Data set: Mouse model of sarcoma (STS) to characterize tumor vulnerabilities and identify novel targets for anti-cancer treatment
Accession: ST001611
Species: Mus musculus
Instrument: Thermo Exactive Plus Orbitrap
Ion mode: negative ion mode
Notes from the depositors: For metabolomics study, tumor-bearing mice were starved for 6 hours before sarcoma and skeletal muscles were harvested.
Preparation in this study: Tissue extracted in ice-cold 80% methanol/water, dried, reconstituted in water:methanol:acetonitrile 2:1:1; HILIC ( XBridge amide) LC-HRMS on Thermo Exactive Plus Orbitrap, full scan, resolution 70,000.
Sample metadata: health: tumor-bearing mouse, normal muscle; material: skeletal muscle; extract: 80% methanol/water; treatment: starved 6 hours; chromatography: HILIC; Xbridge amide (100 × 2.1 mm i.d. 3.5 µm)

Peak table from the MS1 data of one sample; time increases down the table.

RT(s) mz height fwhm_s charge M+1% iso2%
421 182.049 2.2e5 11 1 7 5
421 285.094 1.1e5 9 - - -
421 181.029 1.1e5 13 - - -
421 126.905 5.1e4 34 - - -
421 163.061 1.9e4 11 - - -
421 195.045 1.8e4 24 - - -
421 251.104 1.6e4 23 - - -
421 252.970 1.6e4 19 - - -
421 798.472 1.2e4 5 2 127 -
421 244.094 1.1e4 5 - - -
421 198.101 1.1e4 85 - - -
421 121.014 1.0e4 24 - - -
421 282.120 8.7e3 7 - - -
422 743.921 8.5e4 7 2 75 -
422 713.910 5.1e4 7 2 63 -
422 227.079 4.0e4 8 - - -
422 130.051 2.8e4 17 - - -
422 135.045 2.1e4 87 - - -
422 911.967 1.8e4 5 - - -
422 301.121 1.4e4 5 - - -
422 353.194 1.3e4 7 - - -
422 768.965 1.2e4 8 2 60 -
422 194.069 1.1e4 9 - - -
422 114.020 1.1e4 23 - - -
422 307.067 1.0e4 12 - - -
422 309.077 1.0e4 7 - - -
422 200.174 1.0e4 21 - - -
422 253.218 9.6e3 37 - - -
424 773.934 4.3e4 7 2 73 -
424 219.077 2.5e4 11 - - -
424 453.190 2.0e4 5 - - -
424 216.994 1.9e4 9 - - -
424 347.040 1.7e4 29 - - -
424 241.094 1.6e4 7 - - -
424 160.977 1.6e4 20 - - -
424 156.067 1.5e4 15 - - -
424 173.057 1.5e4 9 - - -
424 159.066 1.5e4 21 - - -
424 138.056 1.3e4 9 - - -
424 201.015 1.3e4 11 - - -
424 201.034 1.2e4 10 - - -
424 140.035 1.1e4 34 - - -
424 227.005 9.2e3 40 - - -
424 236.972 9.1e3 17 - - -
424 162.042 7.4e3 15 - - -
424 173.082 7.1e3 23 - - -
424 166.044 6.8e3 7 - - -
425 168.034 1.0e5 11 - - -
425 202.987 7.1e4 22 - - -
425 217.030 6.7e4 13 - - -
425 125.001 6.5e4 14 - - -
425 166.984 5.7e4 34 - - -
425 410.148 4.2e4 9 - - -
425 299.007 3.2e4 24 - - -
425 258.171 3.1e4 33 - - -
425 765.918 2.4e4 7 2 94 -
425 218.999 2.0e4 21 - - -
425 296.099 1.9e4 7 - - -
425 155.046 1.8e4 13 - - -
425 358.136 1.7e4 8 - - -
425 157.087 1.6e4 101 - - -
425 238.990 1.6e4 16 - - -
425 216.031 1.1e4 5 - - -
425 194.982 9.5e3 10 - - -
425 258.146 8.2e3 23 - - -
425 189.008 7.7e3 17 - - -
425 173.046 7.3e3 12 - - -
425 193.072 7.0e3 12 - - -
425 103.004 6.4e3 9 - - -
425 343.038 6.3e3 8 - - -
425 297.244 6.1e3 12 - - -
425 163.025 6.1e3 7 - - -
425 226.083 5.9e3 5 - - -
425 181.037 5.7e3 5 - - -
426 328.108 3.0e5 7 1 12 5
426 179.056 2.4e5 9 1 6 -
426 176.093 1.9e5 8 1 9 6
426 230.047 1.4e5 8 1 8 -
426 290.088 1.2e5 16 1 14 -
426 236.992 8.7e4 21 - - -
426 306.033 6.5e4 8 - - -
426 187.109 5.8e4 9 - - -
426 187.010 5.6e4 21 - - -
426 155.010 4.9e4 21 - - -
426 290.056 4.9e4 8 1 22 19
426 217.119 4.6e4 17 - - -
426 129.092 3.4e4 227 - - -
426 188.036 3.3e4 8 - - -
426 283.029 3.1e4 19 - - -
426 227.140 3.0e4 33 - - -
426 319.077 3.0e4 7 - - -
426 102.056 2.6e4 8 - - -
426 253.119 2.4e4 7 - - -
426 216.992 2.3e4 12 - - -
426 158.127 2.2e4 65 - - -
426 143.035 2.2e4 10 - - -
426 264.023 2.1e4 7 - - -
426 265.123 2.0e4 5 - - -
426 139.051 1.9e4 16 - - -
426 160.016 1.9e4 20 - - -
426 240.099 1.7e4 9 - - -
426 359.015 1.7e4 17 - - -
426 196.002 1.6e4 16 - - -
426 369.134 1.5e4 5 - - -
426 357.110 1.5e4 7 - - -
426 143.021 1.5e4 30 - - -
426 248.045 1.3e4 7 - - -
426 356.060 1.2e4 8 - - -
426 126.056 1.2e4 15 - - -
426 173.093 1.2e4 17 - - -
426 246.063 1.1e4 5 - - -
426 171.007 1.1e4 24 - - -
426 206.003 1.1e4 8 - - -
426 256.996 1.1e4 16 - - -
426 100.041 9.8e3 5 - - -
426 259.022 9.7e3 15 - - -
426 302.055 8.9e3 21 - - -
426 125.900 8.7e3 7 - - -
426 154.062 8.4e3 20 - - -
426 222.012 8.3e3 5 - - -
426 112.041 8.2e3 20 - - -
426 107.036 8.0e3 33 - - -
426 213.124 7.3e3 7 - - -
426 268.130 7.1e3 23 - - -
426 232.026 6.7e3 5 - - -
426 173.104 6.3e3 15 - - -
426 230.982 6.3e3 8 - - -
426 235.083 6.1e3 13 - - -
428 215.033 2.0e5 15 - - -
428 159.015 1.5e5 21 1 4 14
428 165.041 1.2e5 11 - - -
428 286.061 7.4e4 34 1 9 -
428 220.996 6.6e4 21 - - -
428 320.093 4.7e4 6 - - -
428 252.066 2.8e4 13 - - -
428 132.982 2.6e4 19 - - -
428 149.045 2.3e4 21 - - -
428 241.012 2.1e4 8 - - -
428 267.110 1.6e4 25 - - -
428 346.056 1.4e4 28 - - -
428 374.993 1.4e4 15 - - -
428 246.021 1.3e4 8 - - -
428 242.052 1.3e4 10 - - -
428 209.067 1.1e4 5 - - -
428 196.054 1.1e4 9 - - -
428 409.152 1.0e4 7 - - -
428 141.011 1.0e4 8 - - -
428 198.044 1.0e4 5 - - -
428 117.005 9.2e3 10 - - -
428 281.126 9.1e3 8 - - -
428 146.046 8.6e3 15 - - -
428 211.040 8.0e3 5 - - -
428 187.062 7.9e3 12 - - -
429 156.991 1.3e5 30 - - -
429 232.975 6.6e4 14 - - -
429 116.035 4.8e4 7 - - -
429 113.025 3.9e4 14 - - -
429 221.093 3.0e4 8 - - -
429 234.976 2.3e4 24 - - -
429 236.078 2.3e4 5 - - -
429 304.061 2.2e4 14 - - -
429 141.067 1.9e4 4 - - -
429 168.018 1.9e4 9 - - -
429 253.093 1.8e4 5 - - -
429 227.067 1.8e4 8 - - -
429 166.013 1.0e4 9 - - -
429 160.062 8.3e3 16 - - -
429 145.014 8.0e3 5 - - -
429 224.993 7.8e3 13 - - -
429 144.030 6.2e3 19 - - -
429 196.073 5.7e3 8 - - -
430 292.036 2.8e5 4 - - -
430 361.093 2.1e5 9 - - -
430 211.001 1.4e5 6 - - -
430 290.020 6.4e4 6 - - -
432 305.045 2.3e5 5 - - -
432 541.072 2.1e5 5 - - -
432 416.059 1.8e5 5 - - -
432 347.113 1.8e5 7 - - -
432 666.089 1.0e5 5 - - -
434 771.065 2.1e5 10 - - -
434 523.030 8.6e4 9 - - -
434 787.037 7.2e4 3 - - -
435 999.615 2.2e5 5 - - -
436 127.000 1.7e5 7 - - -
436 396.019 1.5e5 10 - - -
436 108.977 1.4e5 8 - - -
437 253.014 2.3e5 6 - - -
437 128.002 1.5e5 10 - - -
437 127.000 1.3e5 7 - - -
437 493.017 7.7e4 8 - - -
437 204.971 7.4e4 8 - - -
438 536.999 1.8e5 8 - - -
439 896.080 1.2e5 8 - - -
439 646.051 8.6e4 5 - - -
440 333.010 1.1e5 5 - - -
440 413.980 6.8e4 3 - - -
442 146.082 1.9e5 7 - - -
442 415.103 1.3e5 6 - - -
442 268.016 1.0e5 6 - - -
